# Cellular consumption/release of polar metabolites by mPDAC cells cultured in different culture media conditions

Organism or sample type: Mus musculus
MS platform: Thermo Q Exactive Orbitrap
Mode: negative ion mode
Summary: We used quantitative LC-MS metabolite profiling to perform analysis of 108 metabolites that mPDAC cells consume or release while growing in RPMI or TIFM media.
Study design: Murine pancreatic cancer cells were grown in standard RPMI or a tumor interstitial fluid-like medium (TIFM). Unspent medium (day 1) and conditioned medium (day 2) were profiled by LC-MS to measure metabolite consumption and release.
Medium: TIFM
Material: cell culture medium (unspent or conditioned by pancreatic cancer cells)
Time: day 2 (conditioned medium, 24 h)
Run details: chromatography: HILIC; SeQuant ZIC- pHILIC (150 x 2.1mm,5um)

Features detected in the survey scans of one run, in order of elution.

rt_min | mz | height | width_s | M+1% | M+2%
10.42 | 94.774 | 3.2e4 | 21 | - | -
10.42 | 245.159 | 3.2e4 | 33 | - | -
10.42 | 115.964 | 3.1e4 | 15 | - | -
10.42 | 81.197 | 3.1e4 | 14 | - | -
10.42 | 155.718 | 2.9e4 | 13 | - | -
10.42 | 98.940 | 2.9e4 | 15 | - | -
10.42 | 99.418 | 2.9e4 | 26 | - | -
10.42 | 138.058 | 2.8e4 | 9 | - | -
10.42 | 85.209 | 2.8e4 | 5 | - | -
10.42 | 128.693 | 2.8e4 | 6 | - | -
10.42 | 74.844 | 2.7e4 | 18 | - | -
10.42 | 97.521 | 2.7e4 | 31 | - | -
10.42 | 78.766 | 2.5e4 | 25 | - | -
10.44 | 165.051 | 1.1e5 | 14 | - | -
10.44 | 146.035 | 8.2e4 | 12 | - | -
10.44 | 303.135 | 7.4e4 | 9 | - | -
10.44 | 325.117 | 6.8e4 | 9 | - | -
10.44 | 175.039 | 5.3e4 | 14 | - | -
10.44 | 523.381 | 5.0e4 | 31 | - | -
10.44 | 327.164 | 4.9e4 | 9 | - | -
10.44 | 115.603 | 4.1e4 | 13 | - | -
10.44 | 107.594 | 3.6e4 | 26 | - | -
10.44 | 94.994 | 3.5e4 | 20 | - | -
10.44 | 93.007 | 3.4e4 | 16 | - | -
10.44 | 115.990 | 3.0e4 | 14 | - | -
10.44 | 74.994 | 2.9e4 | 63 | - | -
10.44 | 121.235 | 2.9e4 | 8 | - | -
10.44 | 108.137 | 2.8e4 | 32 | - | -
10.44 | 115.999 | 2.8e4 | 9 | - | -
10.44 | 116.036 | 2.6e4 | 21 | - | -
10.44 | 75.477 | 2.6e4 | 22 | - | -
10.44 | 96.133 | 2.2e4 | 8 | - | -
10.46 | 320.100 | 2.4e5 | 12 | - | -
10.46 | 337.065 | 7.7e4 | 11 | - | -
10.46 | 326.161 | 7.5e4 | 8 | - | -
10.46 | 154.052 | 5.8e4 | 13 | - | -
10.46 | 256.022 | 5.7e4 | 15 | - | -
10.46 | 342.082 | 5.7e4 | 9 | - | -
10.46 | 261.044 | 4.2e4 | 13 | - | -
10.46 | 130.088 | 3.2e4 | 9 | - | -
10.48 | 136.100 | 1.1e5 | 14 | - | -
10.48 | 146.073 | 4.6e4 | 11 | - | -
10.48 | 350.359 | 4.2e4 | 13 | - | -
10.48 | 196.054 | 3.7e4 | 8 | - | -
10.50 | 151.045 | 1.8e5 | 13 | - | -
10.50 | 269.129 | 1.2e5 | 12 | - | -
10.50 | 193.046 | 1.1e5 | 13 | - | -
10.50 | 193.066 | 1.0e5 | 13 | - | -
10.50 | 553.719 | 5.7e4 | 9 | - | -
10.50 | 94.990 | 3.5e4 | 7 | - | -
10.50 | 224.025 | 2.3e4 | 11 | - | -
10.50 | 74.215 | 2.0e4 | 19 | - | -
10.52 | 115.004 | 1.5e5 | 12 | - | -
10.52 | 94.978 | 1.2e5 | 9 | - | -
10.52 | 272.091 | 1.2e5 | 9 | - | -
10.52 | 283.099 | 5.5e4 | 7 | - | -
10.52 | 310.098 | 4.8e4 | 9 | - | -
10.52 | 255.068 | 3.6e4 | 9 | - | -
10.52 | 334.000 | 2.8e4 | 9 | - | -
10.52 | 185.966 | 2.6e4 | 36 | - | -
10.52 | 158.589 | 2.5e4 | 5 | - | -
10.52 | 121.041 | 2.4e4 | 14 | - | -
10.52 | 307.128 | 2.3e4 | 7 | - | -
10.52 | 329.088 | 2.1e4 | 9 | - | -
10.52 | 80.141 | 2.0e4 | 8 | - | -
10.52 | 150.204 | 2.0e4 | 5 | - | -
10.54 | 306.085 | 4.6e4 | 7 | - | -
10.54 | 753.676 | 4.3e4 | 12 | - | -
10.54 | 279.084 | 4.0e4 | 18 | - | -
10.54 | 104.003 | 2.8e4 | 8 | - | -
10.54 | 256.238 | 2.5e4 | 13 | - | -
10.54 | 127.062 | 2.0e4 | 11 | - | -
10.56 | 301.068 | 8.3e4 | 8 | - | -
10.56 | 305.081 | 6.9e4 | 12 | - | -
10.56 | 94.972 | 3.9e4 | 13 | - | -
10.56 | 334.965 | 3.9e4 | 9 | - | -
10.56 | 105.003 | 2.7e4 | 84 | - | -
10.56 | 154.088 | 2.2e4 | 5 | - | -
10.58 | 166.083 | 1.4e5 | 11 | - | -
10.58 | 136.052 | 1.2e5 | 21 | - | -
10.58 | 136.060 | 1.2e5 | 6 | - | -
10.58 | 132.045 | 9.6e4 | 11 | - | -
10.58 | 136.036 | 6.9e4 | 15 | - | -
10.58 | 216.014 | 3.3e4 | 6 | - | -
10.58 | 199.002 | 2.9e4 | 9 | - | -
10.58 | 463.913 | 2.2e4 | 13 | - | -
10.60 | 137.042 | 1.5e5 | 17 | - | -
10.60 | 133.028 | 1.3e5 | 13 | - | -
10.60 | 273.097 | 1.3e5 | 11 | - | -
10.60 | 118.034 | 1.1e5 | 7 | - | -
10.60 | 383.976 | 7.9e4 | 17 | - | -
10.60 | 423.944 | 7.6e4 | 15 | - | -
10.60 | 436.059 | 5.0e4 | 11 | - | -
10.60 | 272.885 | 4.5e4 | 17 | - | -
10.60 | 195.907 | 4.2e4 | 18 | - | -
10.60 | 192.025 | 3.6e4 | 38 | - | -
10.60 | 315.091 | 2.6e4 | 6 | - | -
10.60 | 114.057 | 2.6e4 | 21 | - | -
10.60 | 98.814 | 2.6e4 | 20 | - | -
10.60 | 115.973 | 1.9e4 | 13 | - | -
